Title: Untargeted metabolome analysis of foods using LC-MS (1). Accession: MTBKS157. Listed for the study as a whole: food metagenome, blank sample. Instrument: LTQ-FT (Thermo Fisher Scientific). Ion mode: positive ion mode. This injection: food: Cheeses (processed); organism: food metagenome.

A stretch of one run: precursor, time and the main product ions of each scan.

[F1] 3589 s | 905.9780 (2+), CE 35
strong (>30%): 735.4866
medium (5-30%): 740.4128 570.3463 491.4368 952.5242 1075.7727 960.7453
weak (<5%): 887.7298 1044.0769 758.4261 1204.6804

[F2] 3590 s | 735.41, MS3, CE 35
strong (>30%): 491.3343 570.2842
medium (5-30%): 227.1026 542.2829 326.2268 717.3289 471.2576
weak (<5%): 265.0368

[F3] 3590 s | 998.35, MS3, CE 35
strong (>30%): 673.1655 570.3690
medium (5-30%): 980.0189 740.8815 641.2885 326.1584 754.2468 565.8333 295.2298 510.2044 471.6885
weak (<5%): 970.1284 272.8086 954.2645

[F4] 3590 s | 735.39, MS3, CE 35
strong (>30%): 491.2491 570.4028
medium (5-30%): 326.1472 471.2840 717.4980 425.2091 453.2776 542.3477 227.0569

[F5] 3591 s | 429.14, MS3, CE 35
strong (>30%): 358.0619
medium (5-30%): 400.9921

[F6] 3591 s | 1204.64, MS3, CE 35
strong (>30%): 583.3325 1039.6219 908.4244 809.5461 455.4248
medium (5-30%): 763.8030 1021.3610 963.7882 685.6008 1107.7258 814.6298 799.1996 417.2963 714.6031 1010.7549 622.3234 732.7449 577.0557 698.3081 890.4714 568.2755 780.2080

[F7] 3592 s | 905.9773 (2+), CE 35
strong (>30%): 1204.6040 607.1884 736.5096
medium (5-30%): 735.4333 508.2419 1514.6818 622.2415 823.2783 1039.4189 740.6785 1067.4805 1303.6212 583.4341
weak (<5%): 1061.5931 741.5293 888.6769 579.1506 1230.6339 409.3195 662.3060 1186.4697

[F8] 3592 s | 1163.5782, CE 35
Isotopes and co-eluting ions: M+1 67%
strong (>30%): 1051.5861 1148.0121 1025.4722 1137.0612 1151.9961 673.2003 739.8801 814.0134 456.1392 1141.1866 735.3846 1065.6008 1145.6934
medium (5-30%): 811.7257 1048.0109 690.4738 1031.6255 917.8679 820.3141 1060.1912 625.9158 695.4953

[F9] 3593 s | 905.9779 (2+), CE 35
strong (>30%): 735.4974
medium (5-30%): 740.3902 491.3090 886.4753 736.5793 888.5958 956.3004 856.3608 1204.8291 570.3098 712.5132 741.6627
weak (<5%): 329.7044

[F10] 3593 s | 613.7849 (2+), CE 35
strong (>30%): 735.3611 492.0455 1061.3303 806.4246 421.1403
medium (5-30%): 322.0246 905.3799 531.3342 570.5153 393.0015 736.3281
weak (<5%): 653.2935 471.4424 1043.4808 569.7994

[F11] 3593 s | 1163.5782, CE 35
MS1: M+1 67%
strong (>30%): 735.3589
medium (5-30%): 998.1864 673.2401 491.3898 806.5294 1034.5515 899.0570 1131.8527 570.4891 990.6742 899.6591
weak (<5%): 1146.6783 1145.6772 641.4314

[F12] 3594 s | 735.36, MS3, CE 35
strong (>30%): 491.2028 570.5509 326.1280
medium (5-30%): 717.4871 437.2321 425.3461 407.3496 227.2537 638.6777
weak (<5%): 542.7617 543.8250 471.1832

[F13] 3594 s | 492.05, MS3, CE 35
strong (>30%): 421.1120
medium (5-30%): 392.7093
weak (<5%): 474.5454 326.2035

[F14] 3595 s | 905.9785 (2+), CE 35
strong (>30%): 1204.6969 607.3096
medium (5-30%): 508.2151 823.1481 735.4266 1039.5493 1514.3617 736.4793 1303.7274 409.3185
weak (<5%): 583.4724 740.4568

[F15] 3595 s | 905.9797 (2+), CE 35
strong (>30%): 735.3807
medium (5-30%): 740.3033 1204.6797 491.2820 736.3181 508.5698 1723.0974 887.5197 1139.3083
weak (<5%): 326.2660 1036.0221 867.2176

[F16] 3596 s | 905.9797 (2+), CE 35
strong (>30%): 1205.6575 607.2928 1204.8105 608.3239
medium (5-30%): 508.2103 823.8734 736.4949 1304.5011 509.1655 735.4289 1515.7064 1515.0480 1066.5664 1040.6079 1403.3334 1039.8184 1062.4047 381.2006 971.6958
weak (<5%): 1266.9214

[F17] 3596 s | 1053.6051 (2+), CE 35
strong (>30%): 736.4169 888.4597 938.4012 1995.0686 1151.8815 735.3958 807.3950 955.3800 994.9688 1208.4548 1993.6951 1951.1692 1364.6799
medium (5-30%): 1665.9110 1981.2057 1986.0105 1922.0455 1969.2600 1957.5618 898.7131 1915.2570 1972.8510

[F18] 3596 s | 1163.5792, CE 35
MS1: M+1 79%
strong (>30%): 735.3970 998.2855 899.4381 806.3179 1135.6710
medium (5-30%): 1122.8885 673.2766 969.6213 570.4547 1014.7534 1121.6636 491.5866 626.7473 905.5603 917.0376 900.5388 1093.9365 946.8037 1124.8857 908.0182 1128.0660 1145.2030

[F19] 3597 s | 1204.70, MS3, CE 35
strong (>30%): 908.5334 583.4093 809.7002 911.5332 1039.8044 622.3593 880.7042 714.4908
medium (5-30%): 890.6871 891.6776 732.7681 425.5369 680.4487 455.7925 679.2092 1021.4736 682.4927 750.6260 864.5283 409.4056 567.1837

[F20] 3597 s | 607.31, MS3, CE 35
strong (>30%): 508.2837
medium (5-30%): 579.1186 413.2425
weak (<5%): 589.2872

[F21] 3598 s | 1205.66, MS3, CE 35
strong (>30%): 1040.4741 992.4772 909.6007 583.6539 799.6224 492.1154 1039.6653 1011.7981 810.4630 583.0156 798.5878 1188.6479 763.3715
medium (5-30%): 566.6708 732.3199 1187.6339 584.5023 795.4125 893.0704 842.9280 1186.6195 601.4008

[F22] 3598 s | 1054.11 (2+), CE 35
strong (>30%): 736.4691 1942.2570 735.5184 888.0638 1941.3821 807.5059 995.1421 1965.1293 938.3418 955.2727
medium (5-30%): 888.7474 1665.9347 1364.8506 1151.7816 1981.3904 491.2270 1971.9622 1933.9939 898.7117 1992.0959 842.2931 1264.9341

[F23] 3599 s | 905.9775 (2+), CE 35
strong (>30%): 1205.7699 1204.8594 607.2778
medium (5-30%): 509.2257 508.3050 608.3454 1304.8384 1040.7473 736.5390 1039.5234 1515.5131 823.7762 455.6983 751.5309 579.4464 1062.2543 758.3785 774.3409 491.3328 323.0451 861.6784 735.2496

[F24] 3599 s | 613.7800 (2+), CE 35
strong (>30%): 1061.3792 735.4561 806.4099 492.1393 421.0437
medium (5-30%): 736.4081 1062.5792 322.0422 807.4446 531.2180 905.3737 491.4466 493.1467 570.3632 1043.2988 421.9584 641.2886 568.0884
weak (<5%): 294.1154 961.8912 555.9252

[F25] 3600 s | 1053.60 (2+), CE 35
strong (>30%): 736.5472 1938.4910 735.4984 1904.5823 1898.0656 1979.5399 1900.0526 888.6757
medium (5-30%): 807.5493 888.0310 789.4895 1990.9944 1901.1464 1988.3143 1937.2745 491.4042 492.0915 806.4808 970.6560 1393.7955 771.3468
weak (<5%): 1995.8143

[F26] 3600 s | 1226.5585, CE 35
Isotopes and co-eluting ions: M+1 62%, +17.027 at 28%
strong (>30%): 1167.9426 1159.3395 1067.3674 1082.8787 851.3927
medium (5-30%): 1109.9120 1136.4293 1052.7312 340.7179 941.1606 885.4081 1153.6177 771.2983 1169.6650 1070.8931 541.4581 1078.2273 539.5070 831.4597 1096.6697 898.9514 1209.6592

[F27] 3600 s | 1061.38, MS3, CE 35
strong (>30%): 1043.3884 702.6073
medium (5-30%): 1001.0518

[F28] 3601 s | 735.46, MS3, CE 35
strong (>30%): 570.4312 491.1685
medium (5-30%): 325.7618 471.3654 326.4889 227.0594 307.0940 542.4809 341.8394 425.1691
weak (<5%): 638.2486

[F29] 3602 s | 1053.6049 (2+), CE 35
strong (>30%): 736.5374 888.4528 735.5995 1151.7899 938.4318 807.5089 1989.6095
medium (5-30%): 806.7560 1665.8718 995.6399 842.3346 898.8433 994.9218 1364.7504 491.5755 955.3782 1985.3160 1208.3319 570.5251 1799.8544 1035.3086 1993.7802

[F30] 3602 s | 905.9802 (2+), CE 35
strong (>30%): 1205.7145 736.4553 1204.6849 607.3810 735.6901 608.3089
medium (5-30%): 964.5748 508.1858 823.7797 818.1098 741.4430 492.3309 1039.6565 606.7785 1190.2119 1040.3678 1187.7744 509.0387 1403.8495 994.9673 360.0764 993.0210

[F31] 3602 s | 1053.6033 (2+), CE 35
strong (>30%): 1957.8966 1987.1298 939.1304 1979.1820 995.5496
medium (5-30%): 1151.7246 1208.2810 898.6625 736.6897 1914.7493 1996.2037 1666.7079 1152.6272 737.4259 1365.3262 956.4089 1963.0217 996.2054 1140.7180 1925.9357 1460.8278 888.4590

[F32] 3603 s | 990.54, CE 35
strong (>30%): 968.6013 728.4340 973.9501 951.1770 737.0430 849.1718 882.3419
medium (5-30%): 715.2438 731.0154 946.5393 862.3533 942.1996 721.9346 923.2314 909.3959 972.5745 792.8805 795.6393 517.8730 512.0716 687.7274 741.5695

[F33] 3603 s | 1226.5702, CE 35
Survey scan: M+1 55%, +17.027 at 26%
strong (>30%): 1074.4205 1052.5309 997.0206 1013.6890
medium (5-30%): 394.1141 1111.4890 866.7634 774.5409 471.2726 336.3512 1198.5798 1167.7393 798.2060 684.4152 911.2206
weak (<5%): 928.9868 1207.7493

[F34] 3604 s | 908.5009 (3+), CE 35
strong (>30%): 846.5685 1032.5804
medium (5-30%): 1991.8400 1947.8453 1911.9205 1936.9011 1927.9845 1932.3685 1127.0731 1109.6226 1208.7109 743.6662 1986.7374 1975.6189 583.4721 933.8095 1818.4144 1053.9033 1027.0236 767.3094 834.2442 1913.1412

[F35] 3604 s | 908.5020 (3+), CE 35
strong (>30%): 846.5049 1032.6172 1996.0072 1995.0822 847.1469
medium (5-30%): 1997.3158 1934.4952 1109.6147 1033.7112 1979.1560 1991.3798 1766.6378 896.3989 583.5829 1239.1976 865.5512 1843.9193 1215.0007 838.1026 619.4849 945.7129 1852.8793

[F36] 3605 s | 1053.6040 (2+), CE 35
strong (>30%): 736.4086 888.5049 735.3257 995.2676 1957.8207 1989.7010
medium (5-30%): 938.8192 807.4064 887.4873 1665.7195 955.2758 1997.4514 1852.2189 1994.9700 1947.2976 491.3177 806.7075 1461.0320 1991.9567 1967.6608 1264.8140 789.5201

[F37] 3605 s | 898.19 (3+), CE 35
strong (>30%): 1957.7015
medium (5-30%): 1964.3458 1926.7961 1231.3853 858.6910 941.2774 874.2443 811.2038 1952.8386 1969.5343 882.4810 848.8918 974.3176 1915.5756
weak (<5%): 976.1588 1899.0060 1069.2781 859.3887 1151.7979

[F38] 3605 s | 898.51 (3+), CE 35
strong (>30%): 1974.6469 859.0158 1231.3418 1967.3497
medium (5-30%): 1969.5177 811.3649 1976.3425 1902.2683 770.9409 1126.0996 974.2921 1937.9955 1857.9586 1126.8240 1232.4229 874.4107 881.4400 1947.1515 1990.4952 1952.3292 849.8526 882.4647

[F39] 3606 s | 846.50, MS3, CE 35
strong (>30%): 453.4343 454.7647 767.4274
medium (5-30%): 471.3608 540.7664 583.2595 653.4973 773.8171 823.3909 615.6359 791.0601 784.6403 472.1379 566.0460 749.6828 436.0137 437.1805 425.4814 611.3120 829.5975 277.3203 537.5872

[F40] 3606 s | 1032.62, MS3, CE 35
strong (>30%): 1014.7603
medium (5-30%): 933.4341 834.4398 988.8030 638.4447 707.7238 970.5386 1005.0009 898.9697 931.7106 737.2125 493.5095 816.6001
weak (<5%): 626.3449 735.5060 719.7419

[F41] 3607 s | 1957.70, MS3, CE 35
strong (>30%): 1938.8025 1953.0486
medium (5-30%): 1853.5864 1928.7581 1908.3142 1879.5217 1876.2610 1883.2913 1873.6875 1931.0640
weak (<5%): 1943.6570

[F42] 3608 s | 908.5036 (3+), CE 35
strong (>30%): 846.5688 1032.5339
medium (5-30%): 1982.7631 896.2028 583.4622 1994.0338 933.6131 1033.5803 875.6071 880.5173 743.0010 1927.7542 1014.7368 1691.9142 970.9311 1239.5121 865.7422 744.0607 837.7957 1109.3613 945.4865 1925.1056

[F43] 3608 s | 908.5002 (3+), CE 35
strong (>30%): 1987.1882 846.4964 1032.6024 847.1709
medium (5-30%): 1975.0863 1033.6554 1109.5352 1992.4016 1957.3795 725.5197 583.4286 933.5901 653.4300 1000.3706 1239.6384 896.0984 1127.3792 837.9426 742.9990 875.6549 1950.1361 1039.6204

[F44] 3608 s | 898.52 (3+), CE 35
strong (>30%): 1961.8236 859.1581 1972.5790 1899.1034 1231.1047 1923.9553
medium (5-30%): 1980.4065 1231.8345 1126.5029 1870.1833 974.4592 1983.6627 1540.4659 882.0367 1951.5763 1954.9266 811.2863 869.1860 1987.5042 1914.3621 714.5031 1970.0997

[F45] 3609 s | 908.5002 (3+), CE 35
strong (>30%): 1946.3523 1985.3104
medium (5-30%): 1962.0377 1983.4862 846.6033 880.5300 1032.7310 1963.7333 583.3936 1175.5721
weak (<5%): 1160.6484 807.3732 1927.1195

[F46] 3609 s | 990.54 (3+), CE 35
strong (>30%): 1999.9817 1975.2719 1997.6184 951.0739
medium (5-30%): 1919.1266 1369.5516 1971.9860 1508.6547 968.7279 909.4711 882.5022 1984.4901 1426.1661 974.5027 1950.7639 941.4189 1188.8253 1932.7399 1998.3739 1332.5264 1942.1666 1973.7147

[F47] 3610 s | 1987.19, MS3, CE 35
strong (>30%): 1933.3684 1968.7878 1956.1475
medium (5-30%): 1947.0623 1966.0149 1953.2256 1887.9133 1884.2341
weak (<5%): 1936.9900 1940.8005 1776.9253 1980.5649 1938.2747

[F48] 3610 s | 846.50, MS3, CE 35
strong (>30%): 653.3154 453.1882 583.3030 435.5504
medium (5-30%): 784.5040 781.1148 437.4788 429.0065 716.0066 497.5349 507.9606 714.1801 295.1379 436.3167 790.5952 455.2916 793.8046 584.8392 767.0535 811.1606 566.2958 418.4779

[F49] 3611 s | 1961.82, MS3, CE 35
strong (>30%): 1933.7585
medium (5-30%): 1938.2000 1818.2732 1922.0281 1903.5330 1935.1433 1812.7788 1913.6941 1885.6455 1881.6655
weak (<5%): 1949.8616 1931.8264

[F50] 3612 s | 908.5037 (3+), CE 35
strong (>30%): 846.5621 1032.7095 1922.3995
medium (5-30%): 1109.3121 1127.0139 1960.1086 583.4515 933.8133 837.6124 555.4457 933.1670 880.1276 1935.6086 1976.6097 1965.9670 1954.5979 995.8049 653.1511 895.9649 1216.9741 1958.2034 1014.6495

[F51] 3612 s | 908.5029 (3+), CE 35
strong (>30%): 846.6860 1032.5837
medium (5-30%): 1956.2405 1924.2644 1033.6346 1925.1471 1109.6058 933.6635 1239.5391 896.1675 875.7316 1993.4191 847.5775 583.4127 1880.7252
weak (<5%): 837.9680 790.3654 693.5844 620.1065

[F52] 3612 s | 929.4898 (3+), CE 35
strong (>30%): 1984.5734 1996.4652 874.3792 1026.5042
medium (5-30%): 991.0616 1999.2869 794.6406 1311.1804 1968.7775 1974.2853 1957.9254 1913.5748 1103.1101 1963.9114 735.1699 1979.5072 1887.5004 891.7267 806.5782 1990.3485 1980.5945 941.3132

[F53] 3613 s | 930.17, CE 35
strong (>30%): 874.6423 806.3780 735.3219
medium (5-30%): 641.4287 794.5361 763.3341 570.5736 887.4315 875.7482 868.0707 905.4908 807.6780 865.5190 736.2703 491.4326 781.3619 740.5914 785.9041 640.3370 863.5626 878.9177 839.7363

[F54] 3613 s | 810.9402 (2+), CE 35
strong (>30%): 761.5570 849.5551 772.4786
medium (5-30%): 1165.7493 1012.6948 1183.5823 625.4288 729.3577 797.0187 1045.6768 456.3854 609.4460 681.2524 774.0306 708.4409 704.7972 408.3594 1256.5110 641.1995 983.3779 724.6471 743.8145

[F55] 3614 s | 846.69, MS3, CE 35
strong (>30%): 453.3931 471.7165 583.3686 829.0145
medium (5-30%): 837.4012 637.5004 566.5829 455.7339 767.4860 653.5858 425.5056 454.4128 635.7646 668.9824 823.3871
weak (<5%): 436.4391

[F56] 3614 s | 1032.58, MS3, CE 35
strong (>30%): 1014.6517 933.7051
medium (5-30%): 707.6711 719.5840 836.5577 589.4318 624.4862 997.4482 520.2537 880.2439 834.5736 527.3817 464.7904 766.1942 818.5801 903.9698 606.6418 986.6440 996.6370 436.4062 806.6279 799.5563

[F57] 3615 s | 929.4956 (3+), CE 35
strong (>30%): 1985.1428

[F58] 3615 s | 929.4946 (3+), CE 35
strong (>30%): 1951.7654 1983.2312 1944.2385 1979.0428 1912.9916 990.8035
medium (5-30%): 1948.8920 991.5520 1026.6775 874.6963 1914.3168 1989.8938 1957.0497 1930.0618 1911.6726 1149.0669 1311.1826 1936.3191 910.3464 1261.7544 806.3808 1946.3231

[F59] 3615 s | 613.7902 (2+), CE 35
strong (>30%): 735.4528 806.4522 492.1371 1061.4604 421.0624
medium (5-30%): 1060.8281 322.0405 905.4557 531.2463 725.4194 570.2670 313.1993 403.1902 392.8055 595.4465 641.0903 882.1921 914.4550 634.8870 294.0798 1069.4332 344.8622

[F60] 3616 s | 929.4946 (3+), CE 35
strong (>30%): 1991.4628 1976.9329 991.1977 1887.3553 1026.9260 1943.4216
medium (5-30%): 1996.7762 1913.6383 874.9068 1994.3212 1311.4486 941.9628 1956.3988 1992.5751 1982.1248 1148.8981 735.4321 806.6313 1965.7229 868.1712 1990.3253
weak (<5%): 905.6110

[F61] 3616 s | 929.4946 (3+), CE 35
strong (>30%): 1946.6892 1983.8082 1912.4305 1991.8031
medium (5-30%): 1931.2629 1963.4114 1904.1141 1999.0647 1989.7084 1924.7766 1980.5292 1918.1697 1996.9132 1957.6765
weak (<5%): 1978.0006 1993.8507 1026.3862

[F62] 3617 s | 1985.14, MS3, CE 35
strong (>30%): 1983.0457 1958.3699 1936.7004
medium (5-30%): 1935.3474 1981.3872

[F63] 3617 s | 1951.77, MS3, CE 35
strong (>30%): 1865.2869 1829.7385 1885.8298
medium (5-30%): 1947.5256 1742.9531 1844.2524 1896.9670 1908.0398 1873.7136 1912.7959 1910.0222 1857.0459 1879.1697 1841.1763 1927.4861 1883.0474 1819.7991 1871.8047 1817.5977 1943.3140
weak (<5%): 1917.0149 1911.4529
